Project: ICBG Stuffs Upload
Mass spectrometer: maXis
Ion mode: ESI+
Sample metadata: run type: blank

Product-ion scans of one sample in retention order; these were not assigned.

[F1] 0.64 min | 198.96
61.06   0.252
80.23   0.305
116.93   0.400
116.95   0.219
120.95   0.248
122.38   0.219
122.96   0.243
136.98   0.214
138.95   0.614
138.97   0.238
139.95   0.219
140.95   0.462
140.96   0.267
150.91   0.214
152.95   0.319
156.89   0.243
156.96   1.000
158.97   0.219
164.97   0.291
174.98   0.709
175.98   0.219
176.98   0.471

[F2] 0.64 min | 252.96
53.95   0.111
70.35   0.129
84.78   0.109
98.14   0.129
102.21   0.111
125.04   0.124
132.90   0.124
160.53   0.120
173.94   0.133
180.92   0.198
182.41   0.124
186.95   0.113
198.93   0.638
199.92   0.113
207.91   0.138
208.92   0.184
215.45   0.120
216.94   0.742
229.91   0.127
234.95   1.000
236.94   0.231
252.96   0.309

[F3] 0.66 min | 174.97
46.96   0.240
71.76   0.219
79.01   0.213
88.95   0.257
89.82   0.268
102.86   0.279
116.98   0.344
118.97   0.262
120.94   0.268
125.98   0.301
134.84   0.262
134.94   0.213
134.98   0.279
138.95   0.983
140.96   0.290
142.98   0.301
148.94   0.290
156.96   1.000
157.97   0.290
158.98   0.333
163.96   0.312
174.97   0.606

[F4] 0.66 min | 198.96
58.00   0.150
60.92   0.204
88.65   0.157
94.09   0.179
107.00   0.146
116.93   0.241
120.95   0.266
122.95   0.204
122.97   0.223
138.95   0.321
139.96   0.172
140.96   0.157
141.05   0.153
141.48   0.175
148.95   0.172
156.93   0.153
156.97   0.339
158.97   0.270
174.98   1.000
176.98   0.431
177.92   0.150
192.98   0.172

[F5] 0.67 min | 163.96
79.77   0.446
88.53   0.074
88.95   0.413
89.07   0.198
97.96   0.372
106.97   0.124
112.81   0.388
115.97   0.455
118.94   0.355
122.02   0.207
124.98   0.579
124.99   0.512
127.94   0.488
131.57   0.438
133.98   0.636
136.95   0.463
137.94   0.306
138.96   0.372
142.97   0.504
143.19   0.116
145.94   0.281
163.96   1.000

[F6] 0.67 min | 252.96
47.76   0.124
75.67   0.122
104.82   0.129
110.98   0.124
117.18   0.132
161.13   0.120
180.92   0.293
185.11   0.124
198.93   0.622
199.42   0.137
203.94   0.124
208.93   0.273
216.91   0.129
216.94   0.302
218.95   0.117
221.95   0.173
228.89   0.124
231.94   0.139
234.95   1.000
235.95   0.202
236.96   0.227
238.96   0.120

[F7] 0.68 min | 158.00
69.32   0.450
88.96   1.000
97.97   0.680
106.97   0.530
115.97   0.610
116.93   0.560
116.97   0.420
117.77   0.190
120.94   0.450
124.97   0.430
132.70   0.400
133.98   0.520
134.94   0.440
136.97   0.400
138.97   0.120
142.98   0.890
143.19   0.240
152.95   0.360

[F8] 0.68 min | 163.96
48.23   0.573
74.57   0.456
88.96   0.456
97.96   0.340
98.46   0.447
104.23   0.320
106.96   0.592
110.06   0.505
115.97   0.485
116.93   0.806
124.97   1.000
125.33   0.340
125.97   0.456
133.98   0.340
134.06   0.427
134.49   0.699
134.94   0.408
139.94   0.359
142.99   0.543
147.96   0.437
149.13   0.476
163.96   0.388

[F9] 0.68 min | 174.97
46.74   0.202
59.93   0.172
88.96   0.172
98.46   0.202
101.56   0.176
107.96   0.202
113.09   0.172
123.96   0.172
126.47   0.191
131.08   0.221
134.48   0.243
135.81   0.217
138.95   0.453
140.96   0.183
143.48   0.214
143.98   0.397
152.95   0.214
153.42   0.187
156.97   1.000
158.24   0.183
158.97   0.210
174.98   0.753

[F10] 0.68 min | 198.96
65.47   0.207
106.99   0.222
116.94   0.348
120.96   0.500
122.95   0.495
134.95   0.227
138.95   0.591
138.97   0.202
140.96   0.465
141.00   0.232
142.96   0.268
155.92   0.232
156.96   1.000
156.99   0.263
158.97   0.626
163.97   0.202
168.94   0.247
170.96   0.182
174.98   0.485
176.99   0.359
177.97   0.192
179.99   0.227

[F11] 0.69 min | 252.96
53.26   0.138
78.15   0.117
106.68   0.115
121.22   0.117
129.17   0.124
132.91   0.122
133.44   0.129
158.80   0.117
163.51   0.117
167.92   0.141
172.98   0.129
174.78   0.136
181.44   0.119
181.92   0.117
198.93   0.623
200.93   0.199
208.93   0.124
210.56   0.122
216.94   0.729
234.95   1.000
236.95   0.126
252.95   0.162

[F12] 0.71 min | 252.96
52.24   0.166
83.12   0.181
97.02   0.209
120.96   0.184
168.92   0.235
168.94   0.173
180.92   0.336
183.92   0.347
198.93   0.610
199.91   0.245
200.92   0.166
208.93   0.227
216.42   0.235
216.94   0.953
217.95   0.173
219.91   0.181
230.36   0.253
234.95   1.000
235.94   0.372
236.95   0.173
250.87   0.166
252.95   0.332

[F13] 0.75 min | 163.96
69.53   0.098
87.80   0.447
102.95   0.330
106.96   0.428
115.97   1.000
122.94   0.312
124.97   0.581
133.07   0.384
133.99   0.366
134.95   0.375
138.96   0.509
140.10   0.045
142.98   0.794
152.95   0.357
163.96   0.375

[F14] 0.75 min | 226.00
55.18   0.769
81.74   0.439
98.00   0.626
100.94   0.494
118.93   0.517
120.95   0.857
122.97   0.758
134.94   0.406
138.96   0.857
156.98   1.000
158.97   0.417
164.92   0.439
166.96   0.406
167.93   0.439
169.05   0.461
170.96   0.439
174.99   0.450
180.95   0.517
182.91   0.517
184.97   0.780
192.97   0.593
208.97   0.593

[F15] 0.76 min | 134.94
52.22   0.551
91.88   0.510
91.89   0.224
97.95   0.959
116.93   0.959
124.97   1.000
125.40   0.388
125.56   0.327
126.84   0.347

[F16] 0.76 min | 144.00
73.25   0.296
82.13   0.183
85.02   0.306
115.97   0.360
116.93   0.269
120.05   0.043
120.94   0.161
120.97   0.258
124.98   1.000
125.15   0.091
130.47   0.226
133.98   0.371
134.95   0.231
138.96   0.210

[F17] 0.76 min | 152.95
96.47   0.478
97.99   0.478
116.93   1.000
122.99   0.576
130.05   0.598
134.52   0.359
134.95   0.424
135.94   0.598
152.95   0.391

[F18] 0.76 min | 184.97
73.00   0.464
88.95   0.918
97.96   0.636
98.98   0.473
106.96   0.500
108.46   0.446
115.97   0.482
116.46   0.446
120.95   0.455
121.96   0.464
124.97   0.927
125.47   0.482
133.98   0.673
134.00   0.464
134.97   0.500
138.95   1.000
142.91   0.482
142.98   0.536
145.94   0.464
154.96   0.937
163.96   0.427
174.99   0.900

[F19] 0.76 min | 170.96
75.54   0.409
88.95   0.383
97.96   0.469
111.41   0.174
115.97   0.478
117.93   0.330
118.92   0.313
123.93   0.043
128.98   0.226
133.98   1.000
134.94   0.417
136.91   0.270
136.97   0.183
142.98   0.469
143.47   0.400
143.56   0.156
143.96   0.496
152.95   0.339

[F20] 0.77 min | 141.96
97.93   0.647
97.99   0.372
98.74   0.147
106.96   0.500
118.93   0.274
133.98   0.441
134.48   1.000

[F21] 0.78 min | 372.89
186.94   0.296
187.14   0.274
188.05   0.407
207.51   0.378
222.43   0.422
289.67   0.459
292.90   0.296
311.92   0.296
315.38   0.296
318.87   0.452
320.87   0.274
320.91   0.267
323.00   0.407
323.45   0.341
325.25   0.385
330.38   0.422
339.89   0.333
351.60   0.267
354.89   1.000
356.87   0.267
370.88   0.281
372.90   0.296

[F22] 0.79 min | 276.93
124.92   0.317
152.96   0.250
158.49   0.329
167.92   0.311
180.95   0.518
183.92   0.256
185.90   0.299
194.90   0.366
194.95   0.268
198.93   0.439
203.92   0.384
211.92   0.342
213.43   0.342
216.95   1.000
234.95   0.713
236.95   0.354
237.40   0.287
237.90   0.262
250.25   0.317
254.96   0.342
257.97   0.287
268.90   0.335

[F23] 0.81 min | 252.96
56.08   0.182
69.88   0.228
112.27   0.185
133.77   0.243
138.28   0.178
144.27   0.193
180.92   0.456
182.92   0.189
185.90   0.178
186.93   0.185
189.02   0.205
197.02   0.182
198.93   0.641
199.93   0.359
200.93   0.232
208.93   0.347
216.94   0.378
217.84   0.259
218.94   0.336
234.95   1.000
248.94   0.239
252.96   0.266

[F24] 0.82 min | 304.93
112.94   0.319
132.98   0.303
168.93   0.297
185.04   0.308
189.04   0.265
217.47   0.265
223.87   0.292
224.89   0.260
225.89   0.303
227.88   0.276
227.90   0.308
230.93   0.319
237.88   0.438
239.88   0.270
242.90   0.265
245.90   0.508
260.91   0.330
261.92   0.281
263.90   1.000
272.89   0.265
281.92   0.362
291.91   0.265

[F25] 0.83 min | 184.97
88.95   0.249
89.74   0.254
97.96   0.306
104.96   0.283
106.96   0.272
107.46   0.260
115.65   0.370
115.97   0.532
120.95   0.515
124.97   0.462
125.97   0.301
126.85   0.330
133.98   1.000
135.48   0.277
138.96   0.330
142.98   0.341
143.48   0.312
156.96   0.277
164.47   0.272
174.98   0.376
176.98   0.301
183.44   0.318

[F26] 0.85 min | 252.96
94.40   0.206
107.36   0.230
117.25   0.234
138.78   0.202
148.45   0.265
155.98   0.210
156.97   0.257
162.93   0.214
180.91   0.253
191.95   0.230
195.32   0.234
198.93   0.518
200.92   0.202
203.26   0.206
208.92   0.300
210.92   0.202
216.94   1.000
221.90   0.202
226.08   0.230
234.95   0.903
236.95   0.276
252.95   0.408

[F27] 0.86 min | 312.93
113.33   0.300
141.89   0.338
209.88   0.369
233.41   0.438
237.89   0.292
243.92   0.338
246.89   0.315
257.91   0.392
258.89   0.654
259.90   0.269
260.90   0.516
260.92   0.438
270.92   0.346
272.88   0.331
276.91   0.954
277.92   0.438
280.88   0.354
287.89   0.285
294.92   1.000
295.92   0.338
296.88   0.323
296.93   0.369

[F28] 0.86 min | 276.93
116.93   0.500
132.91   0.532
134.94   0.553
138.37   0.447
141.34   0.511
149.90   0.479
168.93   0.596
178.93   0.458
180.92   1.000
180.95   0.553
183.91   0.564
194.91   0.873
198.93   0.458
201.92   0.500
217.92   0.468
230.93   0.575
234.92   0.532
234.96   0.532
235.96   0.542
236.94   0.564
254.41   0.532
260.94   0.500

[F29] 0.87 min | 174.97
49.93   0.183
66.47   0.180
106.97   0.298
114.24   0.173
116.93   0.242
120.95   0.263
122.95   0.304
126.00   0.211
133.98   0.242
134.98   0.211
136.95   0.214
138.95   0.502
139.95   0.201
140.96   0.194
142.99   0.173
143.48   0.221
143.99   0.201
156.96   1.000
158.97   0.491
171.00   0.173
172.97   0.214
174.98   0.498

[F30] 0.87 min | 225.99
95.74   0.319
104.96   0.319
116.98   0.458
122.95   0.436
138.97   0.585
140.97   0.404
155.92   0.415
156.97   1.000
158.99   0.468
161.44   0.489
163.94   0.351
164.96   0.553
166.97   0.458
167.91   0.542
168.93   0.511
174.99   0.511
177.91   0.404
180.97   0.500
184.98   0.436
186.43   0.415
186.92   0.383
186.96   0.436

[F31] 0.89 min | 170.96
47.28   0.356
51.54   0.485
81.68   0.287
97.95   0.544
102.61   0.337
103.06   0.535
103.31   0.436
115.98   0.515
116.93   1.000
120.94   0.416
124.97   0.624
125.98   0.525
133.98   0.535
134.94   0.703
135.08   0.099
135.17   0.089
136.94   0.456
143.49   0.584
152.95   0.465
153.95   0.376
157.95   0.495
170.96   0.218

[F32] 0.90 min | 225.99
81.70   0.355
114.95   0.419
116.95   0.161
120.96   0.419
121.12   0.505
123.07   0.398
128.96   0.441
134.94   0.140
134.97   0.538
138.97   0.365
146.91   0.624
152.96   0.495
156.98   0.903
157.97   0.419
166.96   1.000
174.98   0.591
175.98   0.419
183.98   0.323
184.97   0.613
186.97   0.365
200.95   0.581

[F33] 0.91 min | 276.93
63.04   0.316
101.95   0.276
113.16   0.281
134.95   0.305
139.38   0.299
146.91   0.322
167.91   0.276
176.02   0.253
180.91   0.305
180.96   0.293
186.94   0.276
195.91   0.333
198.94   1.000
199.94   0.281
203.35   0.310
208.92   0.253
212.92   0.322
217.93   0.287
234.95   0.419
236.95   0.299
244.01   0.328
254.92   0.333

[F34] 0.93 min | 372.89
115.90   0.604
194.93   0.539
198.96   0.472
244.38   0.725
266.74   0.450
276.71   0.439
284.91   0.483
293.83   0.472
294.45   0.483
318.85   0.615
319.86   0.417
324.98   0.483
329.86   0.571
335.88   0.483
336.87   1.000
336.92   0.461
338.86   0.417
338.92   0.483
343.87   0.714
346.86   0.461
347.87   0.583
353.38   0.670

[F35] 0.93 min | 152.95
116.93   1.000
125.08   0.505
134.94   0.968
152.95   0.850

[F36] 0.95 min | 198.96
60.25   0.346
105.43   0.346
106.37   0.346
115.97   0.386
120.95   0.331
122.95   0.638
124.95   0.378
138.95   0.914
139.96   0.465
140.07   0.402
140.96   0.583
148.95   0.346
152.95   0.362
156.97   0.677
157.59   0.433
158.96   0.354
161.99   0.425
168.96   0.346
174.98   1.000
175.97   0.370
176.98   0.599
194.91   0.496

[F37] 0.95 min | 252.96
81.98   0.201
133.23   0.225
134.43   0.205
137.97   0.225
165.90   0.209
170.83   0.209
177.91   0.221
180.92   0.213
182.92   0.353
193.93   0.229
198.52   0.217
198.93   0.795
204.93   0.201
216.94   0.910
216.97   0.217
217.94   0.221
218.94   0.213
234.95   1.000
235.94   0.201
236.95   0.262
239.94   0.262
252.95   0.303

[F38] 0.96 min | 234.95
97.76   0.276
104.96   0.283
118.94   0.368
131.93   0.283
156.97   0.309
160.92   0.290
167.91   0.283
173.75   0.329
174.40   0.362
180.93   0.296
183.95   0.322
185.98   0.290
186.95   0.296
191.94   0.421
198.93   1.000
208.93   0.388
214.39   0.335
214.92   0.335
216.94   0.513
218.93   0.375
234.95   0.612
234.98   0.362

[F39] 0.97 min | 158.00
88.95   0.158
91.11   0.162
97.96   0.188
106.96   0.169
107.96   0.114
108.01   0.132
115.97   0.202
116.93   0.158
120.94   0.147
120.97   0.125
122.94   0.121
124.98   0.846
125.47   0.125
129.07   0.184
133.98   1.000
134.48   0.162
134.94   0.482
138.97   0.184
139.63   0.228
140.94   0.191
140.96   0.143
142.98   0.198

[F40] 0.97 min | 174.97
67.51   0.226
74.22   0.256
82.05   0.287
90.95   0.272
100.96   0.246
106.73   0.302
106.96   0.251
115.96   0.292
120.94   0.420
120.96   0.292
122.96   0.231
125.97   0.272
133.98   0.559
134.00   0.292
136.98   0.231
138.95   0.861
140.97   0.272
142.98   0.226
143.99   0.256
155.71   0.282
156.96   1.000
174.98   0.605

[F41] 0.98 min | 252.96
49.22   0.200
107.09   0.182
166.46   0.178
174.96   0.229
178.92   0.182
180.93   0.265
182.92   0.189
198.93   0.527
200.92   0.396
201.91   0.204
204.94   0.193
208.42   0.193
212.93   0.225
216.94   1.000
217.96   0.207
230.93   0.185
234.95   0.589
235.96   0.185
236.95   0.196
237.21   0.204
239.94   0.251
252.96   0.480

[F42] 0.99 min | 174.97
82.30   0.193
95.55   0.172
97.97   0.186
114.77   0.179
115.96   0.182
116.93   0.247
120.95   0.297
122.95   0.193
124.97   0.176
125.45   0.203
127.95   0.240
134.94   0.291
134.98   0.206
138.95   0.916
140.96   0.412
152.95   0.226
153.45   0.179
154.96   0.226
156.96   1.000
157.96   0.307
158.97   0.294
174.98   0.804

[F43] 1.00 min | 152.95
50.19   0.302
53.17   0.361
58.25   0.370
78.22   0.042
114.93   0.504
116.93   0.353
117.22   0.336
122.96   0.386
124.00   0.378
134.94   1.000
152.95   0.311

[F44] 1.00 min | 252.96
48.54   0.162
130.16   0.173
148.04   0.167
156.48   0.167
157.98   0.142
168.92   0.164
186.40   0.159
189.19   0.145
191.45   0.137
193.88   0.137
198.93   0.586
199.93   0.192
200.94   0.192
201.92   0.184
209.92   0.142
216.94   0.490
217.95   0.203
234.95   1.000
234.99   0.260
235.94   0.222
242.92   0.153
252.96   0.365

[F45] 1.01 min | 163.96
58.61   0.469
78.81   0.434
79.23   0.487
88.95   0.531
97.96   0.708
98.95   0.336
106.96   0.389
106.97   0.097
107.97   0.478
108.94   0.372
109.79   0.115
115.97   0.398
116.47   0.451
118.93   0.327
121.97   0.451
124.98   1.000
127.94   0.230
133.97   0.513
134.94   0.407
135.95   0.451
136.03   0.363
142.99   1.000

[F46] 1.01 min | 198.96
55.49   0.283
63.68   0.199
69.09   0.208
69.47   0.217
112.18   0.239
116.98   0.199
120.95   0.314
122.95   0.575
122.96   0.212
133.95   0.199
134.95   0.473
135.94   0.217
138.95   0.558
139.96   0.195
140.96   0.257
151.97   0.234
156.96   0.549
157.96   0.203
158.97   0.451
174.97   1.000
176.98   0.650
194.91   0.376

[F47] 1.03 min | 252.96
58.06   0.147
101.99   0.147
146.06   0.139
154.97   0.161
168.93   0.175
171.18   0.142
174.98   0.142
178.92   0.144
180.92   0.153
185.92   0.136
198.93   0.958
199.93   0.244
209.91   0.147
216.94   0.755
217.95   0.158
218.93   0.267
222.44   0.194
234.95   1.000
235.95   0.144
236.94   0.158
238.92   0.142
252.96   0.383

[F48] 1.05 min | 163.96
84.54   0.053
88.95   0.384
89.45   0.120
97.08   0.301
97.96   1.000
100.14   0.113
103.95   0.241
106.96   0.293
115.97   0.301
117.04   0.361
120.94   0.361
127.94   0.384
133.99   0.474
134.95   0.631
135.97   0.459
136.95   0.451
142.99   0.384
145.94   0.346
153.97   0.173
156.47   0.075
156.97   0.398

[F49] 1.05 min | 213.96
53.55   0.431
53.68   0.480
54.98   0.569
76.59   0.579
88.96   0.618
106.96   0.706
107.99   0.422
115.91   0.471
115.97   0.921
116.47   0.549
120.94   0.422
124.98   0.569
125.47   0.539
133.98   0.451
134.48   0.529
137.95   0.431
142.99   1.000
148.94   0.431
161.96   0.569
166.96   0.441
168.98   0.441
179.99   0.441

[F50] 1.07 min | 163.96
72.34   0.459
89.95   0.360
97.96   0.478
98.45   0.459
104.18   0.396
106.97   0.378
107.56   0.396
107.96   0.351
115.97   0.982
124.98   0.432
133.55   0.622
133.98   0.559
134.94   0.333
136.95   0.441
138.96   0.459
142.98   1.000
144.99   0.459
146.98   0.387
152.95   0.351
155.96   0.351
156.97   0.504
163.96   0.351

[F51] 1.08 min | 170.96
88.82   0.345
107.17   0.265
108.52   0.159
116.93   1.000
116.96   0.177
118.94   0.416
124.98   0.416
128.92   0.239
134.94   0.805
134.98   0.531
152.96   0.292
156.96   0.478
164.97   0.469
170.96   0.257
171.06   0.097

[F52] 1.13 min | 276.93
47.40   0.323
86.31   0.346
93.78   0.346
116.93   0.339
134.94   0.346
135.94   0.331
138.71   0.433
162.93   0.323
168.93   0.433
174.20   0.315
184.80   0.346
197.01   0.386
198.95   0.386
208.87   0.394
208.94   0.441
212.93   0.315
216.95   0.638
234.95   1.000
235.88   0.433
252.95   0.323
259.05   0.409
265.92   0.370

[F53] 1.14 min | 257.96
97.96   0.500
133.98   0.528
158.92   1.000
160.91   0.361
174.96   0.454
185.90   0.537
186.92   0.435
193.38   0.426
196.95   0.463
197.98   0.389
198.93   0.639
200.93   0.454
204.94   0.463
212.94   0.435
220.88   0.389
234.91   0.389
234.95   0.944
235.93   0.407
236.95   0.463
249.91   0.472
252.94   0.769
252.96   0.407

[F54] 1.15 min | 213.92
75.12   0.437
90.96   0.471
97.95   0.504
103.24   0.412
106.96   0.899
115.97   0.471
116.93   0.386
116.97   0.412
117.41   0.513
124.98   0.790
126.48   0.479
126.97   0.403
133.98   0.966
134.49   0.403
142.99   1.000
145.95   0.487
155.94   0.428
158.32   0.437
161.96   0.580
163.96   0.563
179.99   0.445
191.94   0.420

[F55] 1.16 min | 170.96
45.82   0.377
49.70   0.472
89.96   0.434
90.90   0.387
97.55   0.283
97.96   0.311
104.96   0.377
116.93   0.698
125.47   0.425
133.97   0.330
134.94   1.000
152.95   0.415
163.96   0.642
170.96   0.311

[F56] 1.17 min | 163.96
85.97   0.366
97.96   0.384
115.83   0.140
115.97   0.573
116.46   0.299
116.93   0.195
118.93   0.232
120.94   0.171
127.94   0.293
133.98   1.000
134.48   0.238
134.95   0.256
136.93   0.165
142.96   0.323
142.98   0.311
143.32   0.146
143.40   0.116
145.96   0.433
154.27   0.165
154.95   0.226
156.96   0.219
163.97   0.335

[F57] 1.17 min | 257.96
63.03   0.542
76.65   0.552
106.96   0.510
124.28   0.385
155.46   0.542
185.91   0.531
186.41   0.594
194.91   0.396
197.05   0.448
199.95   0.458
200.92   0.448
201.91   0.406
211.99   0.448
218.93   0.500
219.94   0.760
230.93   1.000
234.95   0.958
235.93   0.396
237.95   0.583
238.95   0.427
252.95   0.406
255.00   0.510

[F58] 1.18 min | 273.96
83.03   0.309
132.99   0.285
134.94   0.301
155.93   0.471
170.97   0.350
180.88   0.366
184.93   0.390
198.93   1.000
199.92   0.521
200.93   0.488
203.92   0.317
205.91   0.358
216.94   0.740
218.41   0.431
223.48   0.528
233.90   0.374
234.96   0.829
234.99   0.374
235.95   0.317
239.93   0.358
242.43   0.463
245.91   0.325

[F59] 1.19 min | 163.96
48.14   0.442
58.58   0.621
65.06   0.411
85.77   0.053
88.95   0.547
97.96   0.400
106.96   0.358
108.11   0.126
115.97   0.516
116.93   0.379
118.92   0.463
124.97   0.663
125.47   0.453
133.98   0.516
134.94   1.000
135.85   0.284
136.94   0.442
138.95   0.411
142.98   0.968
154.95   0.516
156.95   0.400

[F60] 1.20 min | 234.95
59.16   0.379
126.54   0.258
148.90   0.530
156.98   0.477
160.91   0.311
168.93   0.667
168.98   0.295
169.93   0.386
180.92   0.280
183.91   0.258
185.91   0.439
186.93   0.311
191.94   0.379
194.91   0.250
198.93   0.629
200.93   0.818
208.93   0.409
210.92   0.341
216.94   0.462
218.94   0.288
234.95   1.000
234.97   0.402

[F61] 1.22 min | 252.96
61.62   0.134
98.15   0.142
119.54   0.172
138.96   0.163
140.96   0.136
154.97   0.151
164.10   0.145
164.99   0.157
168.91   0.196
182.90   0.145
183.94   0.142
184.95   0.148
198.93   0.997
200.94   0.136
201.94   0.175
216.94   0.890
217.93   0.225
218.93   0.217
234.95   1.000
235.95   0.234
236.95   0.169
252.95   0.246

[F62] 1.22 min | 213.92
76.89   0.237
97.96   0.215
98.46   0.263
98.96   0.246
106.96   0.246
107.96   0.211
115.97   0.434
118.98   0.228
124.97   0.246
127.94   0.228
133.98   1.000
134.48   0.219
134.93   0.285
134.98   0.228
138.96   0.224
142.99   0.399
154.96   0.263
155.46   0.259
172.97   0.263
183.10   0.259
183.43   0.215
202.95   0.219

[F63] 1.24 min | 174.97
48.81   0.305
70.68   0.329
73.75   0.293
93.86   0.268
101.94   0.256
105.04   0.390
108.48   0.305
121.61   0.354
122.95   0.433
124.98   0.348
133.98   0.342
134.95   0.287
137.94   0.256
138.46   0.274
138.95   0.720
143.99   0.384
149.95   0.311
156.96   1.000
157.96   0.384
158.96   0.408
168.97   0.287
174.97   0.915
